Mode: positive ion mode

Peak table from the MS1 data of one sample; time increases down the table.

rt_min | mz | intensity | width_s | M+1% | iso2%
55.47 | 378.035 | 6.6e4 | 8 | - | -
55.57 | 309.004 | 5.0e4 | 27 | - | -
55.72 | 311.001 | 5.3e4 | 24 | - | -
55.90 | 810.417 | 1.3e6 | 6 | 85 | -
55.90 | 309.998 | 9.5e5 | 6 | - | -
55.90 | 235.180 | 4.5e5 | 6 | 19 | -
55.90 | 609.271 | 2.6e5 | 11 | - | -
55.90 | 540.614 | 2.0e5 | 6 | 73 | -
55.90 | 376.038 | 1.7e5 | 25 | - | -
55.90 | 309.004 | 1.5e5 | 6 | - | -
55.90 | 818.416 | 1.2e5 | 6 | 71 | -
55.90 | 304.642 | 1.1e5 | 6 | 22 | -
55.90 | 265.954 | 9.8e4 | 6 | - | -
55.90 | 609.239 | 8.7e4 | 6 | 21 | -
55.90 | 312.998 | 5.2e4 | 6 | - | -
55.90 | 154.001 | 4.3e4 | 6 | - | -
55.90 | 405.210 | 4.0e4 | 6 | - | -
56.13 | 311.002 | 4.1e4 | 14 | - | -
56.27 | 609.293 | 5.7e4 | 19 | - | -
56.27 | 311.002 | 4.5e4 | 6 | - | -
56.34 | 378.035 | 5.7e4 | 24 | - | -
56.40 | 235.181 | 1.4e5 | 6 | 20 | -
56.50 | 376.038 | 6.2e4 | 21 | - | -
56.53 | 235.180 | 1.6e5 | 10 | 15 | -
56.69 | 376.038 | 5.7e4 | 11 | - | -
